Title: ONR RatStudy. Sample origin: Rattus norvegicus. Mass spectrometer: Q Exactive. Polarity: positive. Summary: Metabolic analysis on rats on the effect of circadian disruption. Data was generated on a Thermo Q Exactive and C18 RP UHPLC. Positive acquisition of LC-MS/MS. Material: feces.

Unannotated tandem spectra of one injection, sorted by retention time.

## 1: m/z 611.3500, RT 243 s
487.263 ... 0.131, 486.259 ... 0.488, 468.248 ... 0.347, 361.177 ... 0.313, 344.172 ... 0.174, 343.166 ... 0.692, 319.165 ... 0.163, 303.170 ... 0.128, 301.154 ... 0.157, 181.105 ... 0.116, 180.102 ... 1.000, 168.102 ... 0.133, 166.087 ... 0.088, 126.091 ... 0.142

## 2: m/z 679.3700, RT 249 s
596.352 ... 0.034, 595.352 ... 0.125, 470.265 ... 0.087, 387.193 ... 0.050, 353.232 ... 0.049, 345.182 ... 0.142, 336.191 ... 0.034, 335.189 ... 0.036, 327.171 ... 0.033, 263.111 ... 0.098, 262.108 ... 1.000, 202.087 ... 0.033, 180.102 ... 0.087, 86.096 ... 0.034

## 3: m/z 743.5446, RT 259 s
452.252 ... 0.684, 450.241 ... 0.123, 374.277 ... 0.099, 373.275 ... 0.399, 356.267 ... 0.117, 355.264 ... 0.932, 335.220 ... 0.131, 327.168 ... 0.095, 325.155 ... 0.405, 315.168 ... 0.148, 202.084 ... 0.738, 180.102 ... 1.000, 178.086 ... 0.125, 148.073 ... 0.389

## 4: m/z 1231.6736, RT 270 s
635.312 ... 0.050, 510.227 ... 0.120, 456.217 ... 0.092, 385.144 ... 0.087, 372.160 ... 0.031, 368.157 ... 0.032, 367.154 ... 0.274, 361.143 ... 0.033, 350.147 ... 0.110, 349.144 ... 1.000, 331.132 ... 0.124, 242.071 ... 0.031, 224.060 ... 0.095, 180.102 ... 0.030

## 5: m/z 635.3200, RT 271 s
635.315 ... 0.072, 511.230 ... 0.048, 510.227 ... 0.180, 456.217 ... 0.090, 385.144 ... 0.094, 368.158 ... 0.053, 367.154 ... 0.276, 350.147 ... 0.154, 349.144 ... 1.000, 343.141 ... 0.105, 331.136 ... 0.209, 242.070 ... 0.062, 224.060 ... 0.186, 180.102 ... 0.160

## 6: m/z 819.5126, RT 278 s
470.258 ... 0.038, 448.246 ... 0.219, 447.242 ... 1.000, 430.235 ... 0.073, 429.231 ... 0.323, 413.269 ... 0.043, 373.273 ... 0.026, 355.263 ... 0.053, 337.252 ... 0.024

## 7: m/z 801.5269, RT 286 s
414.269 ... 0.142, 413.266 ... 0.690, 412.254 ... 0.650, 411.251 ... 1.000

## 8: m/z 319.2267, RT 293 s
319.222 ... 0.527, 301.215 ... 0.851, 273.221 ... 1.000, 255.211 ... 0.620, 149.133 ... 0.546, 147.117 ... 0.510, 139.112 ... 0.392, 133.101 ... 0.399, 123.117 ... 0.521, 121.101 ... 0.432, 109.101 ... 0.468, 107.086 ... 0.381, 95.086 ... 0.490, 81.070 ... 0.796

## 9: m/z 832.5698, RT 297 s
441.281 ... 0.063, 440.277 ... 0.302, 423.270 ... 0.042, 422.267 ... 0.196, 379.224 ... 0.057, 300.261 ... 0.190, 299.258 ... 1.000, 268.263 ... 0.063, 155.010 ... 0.047, 95.086 ... 0.031, 81.070 ... 0.025, 71.086 ... 0.022, 62.061 ... 0.251, 57.070 ... 0.023

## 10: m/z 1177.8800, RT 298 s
375.290 ... 0.056, 358.282 ... 0.272, 357.279 ... 1.000, 340.272 ... 0.028, 339.268 ... 0.105, 321.257 ... 0.029, 243.211 ... 0.027, 229.195 ... 0.024, 215.180 ... 0.037, 195.137 ... 0.033, 189.164 ... 0.023, 135.117 ... 0.033

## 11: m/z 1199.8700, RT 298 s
1094.638 ... 0.020, 433.293 ... 0.024, 416.287 ... 0.207, 415.282 ... 1.000, 415.226 ... 0.032, 414.269 ... 0.281, 413.267 ... 0.354

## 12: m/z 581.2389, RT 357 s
537.537 ... 0.116, 299.306 ... 0.115, 299.138 ... 0.203, 297.123 ... 0.178, 295.107 ... 0.412, 284.111 ... 0.193, 283.107 ... 1.000, 282.279 ... 0.482, 281.295 ... 0.176, 255.113 ... 0.085, 253.097 ... 0.499, 241.097 ... 0.490, 226.075 ... 0.075, 89.060 ... 0.076

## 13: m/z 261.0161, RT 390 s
244.119 ... 0.377, 238.000 ... 0.281, 219.992 ... 0.076, 217.025 ... 0.098, 202.097 ... 0.088, 195.013 ... 0.088, 194.011 ... 1.000, 176.001 ... 0.509, 170.995 ... 0.302, 162.066 ... 0.074, 152.985 ... 0.148, 136.087 ... 0.126, 123.080 ... 0.090, 107.060 ... 0.088

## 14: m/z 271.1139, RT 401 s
271.115 ... 1.000, 231.124 ... 0.155, 230.141 ... 0.413, 228.923 ... 0.033, 225.111 ... 0.040, 195.137 ... 0.039, 190.098 ... 0.067, 189.114 ... 0.048, 162.997 ... 0.045, 149.071 ... 0.036, 148.087 ... 0.065

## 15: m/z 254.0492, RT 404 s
213.116 ... 0.105, 212.041 ... 0.094, 195.013 ... 1.000, 194.055 ... 0.299, 190.774 ... 0.089, 172.087 ... 0.347, 170.030 ... 0.137, 152.007 ... 0.190, 151.012 ... 0.089, 126.067 ... 0.081, 114.987 ... 0.084, 111.894 ... 0.081, 87.044 ... 0.088, 64.978 ... 0.132

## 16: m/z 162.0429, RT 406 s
162.043 ... 1.000, 140.082 ... 0.037, 139.027 ... 0.763, 135.092 ... 0.021, 122.071 ... 0.090, 122.020 ... 0.017, 122.000 ... 0.036, 121.076 ... 0.023, 121.016 ... 0.636, 117.980 ... 0.019, 116.071 ... 0.027, 98.000 ... 0.028, 90.977 ... 0.128, 73.029 ... 0.039

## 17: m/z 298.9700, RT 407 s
283.175 ... 0.047, 255.133 ... 0.033, 230.986 ... 0.046, 190.019 ... 0.039, 184.889 ... 0.054, 164.001 ... 0.029, 162.998 ... 1.000, 133.086 ... 0.157, 104.008 ... 0.038, 90.977 ... 0.367, 89.060 ... 0.195, 87.977 ... 0.102, 87.044 ... 0.034, 64.978 ... 0.049

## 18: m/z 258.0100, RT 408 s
190.020 ... 0.201, 155.964 ... 0.030, 148.009 ... 0.024, 147.014 ... 0.166, 107.061 ... 0.029, 105.004 ... 0.099, 104.008 ... 0.687, 90.977 ... 0.241, 87.977 ... 1.000, 62.982 ... 0.028

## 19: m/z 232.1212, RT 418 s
232.122 ... 0.527, 191.092 ... 0.100, 190.097 ... 0.238, 162.998 ... 0.686, 150.066 ... 0.976, 149.071 ... 0.238, 148.087 ... 0.326, 147.014 ... 0.230, 107.061 ... 0.226, 105.004 ... 0.153, 104.008 ... 1.000, 90.977 ... 0.409, 87.977 ... 0.564, 83.061 ... 0.490

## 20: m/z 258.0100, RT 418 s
190.020 ... 0.234, 155.964 ... 0.023, 147.014 ... 0.174, 120.987 ... 0.056, 105.010 ... 0.022, 105.004 ... 0.105, 104.008 ... 0.698, 90.977 ... 0.160, 87.977 ... 1.000, 80.948 ... 0.041

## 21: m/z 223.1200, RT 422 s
184.986 ... 0.137, 184.025 ... 0.995, 179.980 ... 0.076, 161.970 ... 1.000, 143.959 ... 0.241, 142.998 ... 0.336, 140.996 ... 0.149, 139.988 ... 0.123, 132.967 ... 0.146, 125.071 ... 0.083, 117.980 ... 0.616, 116.972 ... 0.200, 115.964 ... 0.205, 114.956 ... 0.352

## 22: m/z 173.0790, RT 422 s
173.079 ... 0.388, 133.076 ... 0.024, 131.081 ... 0.106, 131.066 ... 0.066, 130.061 ... 1.000, 114.091 ... 0.022, 114.055 ... 0.020, 113.071 ... 0.033, 89.071 ... 0.020, 72.045 ... 0.029, 70.040 ... 0.022, 60.045 ... 0.025, 59.061 ... 0.030

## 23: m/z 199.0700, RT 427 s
182.048 ... 0.195, 158.154 ... 0.083, 139.087 ... 0.064, 117.021 ... 0.057, 115.964 ... 0.033, 111.092 ... 0.028, 100.076 ... 0.055, 98.060 ... 0.033, 90.977 ... 1.000, 74.097 ... 0.102, 62.982 ... 0.025, 59.061 ... 0.048

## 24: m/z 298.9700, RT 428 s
230.985 ... 0.076, 190.020 ... 0.032, 184.889 ... 0.124, 164.001 ... 0.054, 162.998 ... 1.000, 147.015 ... 0.026, 135.003 ... 0.030, 133.086 ... 0.030, 104.008 ... 0.043, 95.011 ... 0.029, 90.977 ... 0.421, 89.060 ... 0.035, 87.977 ... 0.082

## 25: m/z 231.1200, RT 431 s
231.123 ... 0.942, 190.097 ... 0.277, 189.114 ... 0.227, 165.963 ... 0.081, 162.998 ... 1.000, 150.066 ... 0.650, 149.071 ... 0.249, 148.087 ... 0.577, 135.003 ... 0.065, 107.061 ... 0.167, 104.008 ... 0.218, 90.977 ... 0.585, 87.977 ... 0.226, 83.061 ... 0.300

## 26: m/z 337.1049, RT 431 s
337.104 ... 0.512, 296.150 ... 0.047, 295.089 ... 0.036, 226.952 ... 0.285, 198.100 ... 0.036, 184.890 ... 0.052, 170.846 ... 0.035, 158.964 ... 0.492, 158.944 ... 0.034, 155.818 ... 0.033, 130.055 ... 0.034, 90.977 ... 1.000, 64.978 ... 0.079, 62.982 ... 0.030

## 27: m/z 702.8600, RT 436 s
420.207 ... 0.042, 362.926 ... 0.169, 362.400 ... 0.042, 226.952 ... 1.000, 209.240 ... 0.042, 158.964 ... 0.457, 90.977 ... 0.576, 89.060 ... 0.034, 89.010 ... 0.038, 73.029 ... 0.043

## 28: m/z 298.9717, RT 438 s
230.985 ... 0.101, 190.019 ... 0.041, 184.889 ... 0.116, 164.001 ... 0.046, 162.998 ... 1.000, 147.014 ... 0.024, 135.003 ... 0.034, 133.086 ... 0.023, 104.008 ... 0.049, 95.010 ... 0.030, 90.977 ... 0.411, 89.060 ... 0.045, 87.977 ... 0.082

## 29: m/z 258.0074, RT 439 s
190.020 ... 0.271, 155.965 ... 0.046, 147.014 ... 0.156, 122.983 ... 0.021, 120.987 ... 0.063, 105.004 ... 0.113, 104.008 ... 0.802, 90.977 ... 0.176, 87.977 ... 1.000, 80.948 ... 0.110

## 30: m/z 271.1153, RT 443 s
271.115 ... 1.000, 254.139 ... 0.019, 231.124 ... 0.175, 231.087 ... 0.019, 230.140 ... 0.344, 230.089 ... 0.049, 225.110 ... 0.037, 184.889 ... 0.043, 162.998 ... 0.233, 149.071 ... 0.017, 148.087 ... 0.044, 135.003 ... 0.396, 124.087 ... 0.070, 90.977 ... 0.069
